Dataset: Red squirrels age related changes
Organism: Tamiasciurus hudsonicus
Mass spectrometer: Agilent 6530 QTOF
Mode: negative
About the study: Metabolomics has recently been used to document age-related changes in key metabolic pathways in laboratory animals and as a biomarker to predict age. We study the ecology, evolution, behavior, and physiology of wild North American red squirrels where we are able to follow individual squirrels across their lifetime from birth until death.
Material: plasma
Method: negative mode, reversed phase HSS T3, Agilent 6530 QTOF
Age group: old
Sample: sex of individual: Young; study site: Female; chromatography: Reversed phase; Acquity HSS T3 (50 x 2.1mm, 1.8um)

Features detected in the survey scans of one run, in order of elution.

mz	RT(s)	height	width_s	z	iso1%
437.041	40	5.1e3	4	-	-
293.058	40	4.1e3	4	-	-
161.008	40	3.8e3	5	-	-
356.118	40	3.1e3	4	-	-
494.999	40	3.0e3	4	-	-
269.055	40	2.9e3	4	-	-
425.082	40	2.6e3	4	-	-
322.083	40	2.6e3	4	-	-
130.061	40	2.6e3	4	-	-
380.085	40	1.7e3	3	-	-
477.144	40	1.7e3	4	-	-
552.961	40	1.4e3	4	-	-
413.998	40	1.3e3	3	-	-
243.061	41	8.1e3	2	-	-
289.067	41	7.9e3	3	-	-
285.083	41	7.7e3	4	-	-
167.020	41	6.9e3	2	-	-
126.019	41	6.0e3	5	-	-
435.045	41	6.0e3	4	-	-
201.802	41	5.9e3	9	-	-
132.031	41	5.9e3	3	-	-
115.004	41	5.9e3	3	-	-
353.155	41	5.6e3	3	-	-
324.092	41	5.5e3	3	-	-
162.976	41	5.3e3	3	-	-
370.134	41	4.9e3	2	-	-
190.973	41	4.3e3	3	-	-
320.083	41	4.0e3	3	-	-
321.080	41	4.0e3	2	-	-
539.138	41	3.7e3	3	-	-
151.049	41	3.6e3	3	-	-
177.040	41	3.4e3	3	-	-
230.056	41	3.2e3	4	-	-
131.037	41	3.0e3	3	-	-
266.058	41	2.6e3	2	-	-
347.081	41	2.5e3	4	-	-
493.004	41	2.4e3	4	-	-
147.036	41	2.2e3	3	-	-
299.097	41	2.2e3	2	-	-
233.048	41	2.0e3	4	-	-
337.093	41	2.0e3	6	-	-
88.986	41	1.9e3	3	-	-
597.095	41	1.7e3	3	-	-
168.025	41	1.7e3	3	-	-
220.934	41	1.6e3	3	-	-
322.930	41	1.5e3	3	-	-
244.061	41	1.4e3	2	-	-
278.056	41	1.4e3	3	-	-
403.959	41	1.3e3	5	-	-
599.096	41	1.2e3	3	-	-
330.107	41	3.3e3	3	-	-
337.090	41	2.8e3	4	-	-
114.021	41	2.4e3	4	-	-
266.961	41	2.1e3	2	-	-
491.158	41	1.5e3	2	-	-
389.116	41	1.3e3	4	-	-
176.993	41	1.2e3	4	-	-
137.035	42	5.2e3	6	-	-
127.039	42	2.9e3	4	-	-
193.815	42	2.7e3	8	-	-
267.070	42	2.2e3	5	-	-
188.056	42	7.4e3	2	-	-
116.068	42	4.7e3	5	-	-
163.057	42	4.6e3	4	-	-
87.009	42	4.3e3	4	-	-
140.995	42	3.4e3	4	-	-
982.990	42	2.5e3	14	-	-
205.071	42	2.1e3	5	-	-
74.025	42	1.7e3	4	-	-
282.914	43	6.3e3	4	-	-
393.114	43	5.7e3	4	1	22
379.096	43	5.4e3	3	-	-
204.970	43	5.1e3	3	-	-
284.910	43	4.2e3	3	-	-
340.873	43	3.5e3	3	-	-
342.869	43	3.2e3	3	-	-
170.991	43	2.2e3	3	-	-
400.830	43	2.1e3	3	-	-
338.109	43	2.0e3	3	-	-
202.924	43	2.0e3	3	-	-
460.787	43	1.2e3	3	-	-
57.035	43	1.2e3	3	-	-
158.045	43	4.3e3	4	-	-
458.790	43	1.5e3	3	-	-
388.099	43	1.2e3	6	-	-
174.039	44	6.0e3	4	-	-
165.038	44	2.6e3	9	-	-
402.986	44	1.9e3	2	-	-
328.918	44	6.3e3	4	-	-
330.915	44	4.4e3	4	-	-
175.027	44	4.0e3	6	-	-
111.009	44	3.9e3	4	-	-
308.931	44	2.9e3	3	-	-
359.025	44	2.9e3	2	-	-
386.876	44	2.7e3	4	-	-
214.873	44	2.0e3	7	-	-
213.004	44	1.6e3	4	-	-
310.968	45	7.5e3	4	-	-
405.029	45	7.0e3	3	-	-
332.951	45	5.1e3	4	-	-
427.010	45	3.9e3	3	-	-
448.992	45	2.6e3	3	-	-
324.973	45	1.7e3	3	-	-
412.890	45	1.4e3	4	-	-
154.918	45	7.3e3	9	-	-
288.986	45	2.3e3	4	-	-
236.856	45	2.3e3	9	-	-
354.932	45	2.2e3	4	-	-
294.815	45	1.6e3	8	-	-
292.818	46	1.9e3	7	-	-
234.859	46	3.4e3	8	-	-
156.915	47	2.7e3	9	-	-
146.952	47	2.2e3	4	-	-
260.022	47	1.9e3	5	-	-
206.000	47	1.3e3	2	-	-
147.029	47	5.4e3	5	-	-
151.007	47	3.6e3	5	-	-
176.900	47	2.1e3	7	-	-
268.991	47	1.8e3	4	-	-
283.066	47	1.5e3	4	-	-
160.960	47	1.3e3	5	-	-
131.037	48	1.2e3	4	-	-
205.839	48	2.2e3	5	-	-
252.963	48	1.8e3	5	-	-
289.062	48	1.6e3	5	-	-
206.003	48	1.6e3	4	-	-
212.954	48	1.3e3	5	-	-
222.911	48	1.3e3	6	-	-
164.947	49	6.3e3	6	-	-
102.956	49	2.3e3	5	-	-
207.836	49	2.2e3	5	-	-
174.033	49	1.3e3	7	-	-
186.929	49	1.3e3	4	-	-
148.043	49	4.3e3	5	-	-
129.019	50	5.0e3	5	-	-
255.989	50	1.2e3	7	-	-
213.889	51	7.6e3	9	-	-
215.886	51	4.7e3	9	-	-
146.046	51	8.0e3	5	-	-
266.935	51	3.1e3	5	-	-
316.955	51	1.8e3	4	-	-
318.954	51	1.7e3	6	-	-
326.986	51	1.5e3	10	-	-
258.997	52	8.2e3	5	-	-
320.987	52	4.4e3	12	-	-
260.995	52	3.0e3	8	-	-
371.011	52	2.6e3	4	-	-
199.028	52	1.7e3	6	-	-
342.969	52	1.6e3	4	-	-
173.992	52	1.5e3	8	-	-
263.979	52	1.2e3	6	-	-
313.051	52	8.1e3	12	-	-
126.998	52	6.1e3	11	-	-
68.996	52	2.4e3	9	-	-
288.913	52	2.1e3	3	-	-
209.977	52	1.5e3	13	-	-
256.045	52	1.4e3	5	-	-
162.838	53	8.1e3	11	-	-
164.835	53	3.1e3	9	-	-
127.035	53	1.8e3	5	-	-
425.067	53	1.5e3	12	-	-
230.956	53	1.3e3	3	-	-
251.076	54	2.3e3	11	-	-
351.057	54	1.5e3	7	-	-
381.036	54	1.3e3	8	-	-
305.941	54	2.3e3	7	-	-
239.076	55	7.2e3	10	-	-
164.012	55	6.0e3	5	-	-
202.973	55	2.9e3	9	-	-
273.073	55	2.5e3	8	-	-
166.012	55	2.4e3	4	-	-
322.113	55	2.0e3	3	-	-
311.097	55	1.7e3	6	-	-
318.021	55	1.4e3	4	-	-
399.008	55	1.3e3	3	-	-
243.958	55	1.2e3	5	-	-
101.024	55	7.1e3	6	-	-
308.098	55	7.0e3	5	1	16
218.066	55	5.5e3	5	-	-
288.880	55	4.6e3	4	-	-
257.028	55	4.4e3	7	-	-
290.874	55	4.2e3	4	1	13
264.965	55	3.3e3	4	-	-
352.061	55	3.1e3	6	-	-
296.041	55	2.9e3	2	-	-
187.991	55	2.9e3	6	-	-
298.007	55	2.3e3	6	-	-
359.996	55	1.8e3	7	-	-
286.947	55	1.8e3	6	-	-
367.934	55	1.3e3	3	-	-
257.074	56	6.1e3	4	-	-
173.991	56	2.2e3	3	-	-
228.053	56	1.3e3	5	-	-
372.104	56	3.0e3	5	1	26
335.106	56	1.8e3	5	-	-
341.030	56	1.5e3	7	-	-
308.036	56	1.3e3	5	-	-
196.024	56	1.2e3	4	-	-
281.047	57	5.5e3	2	-	-
165.025	57	3.8e3	3	-	-
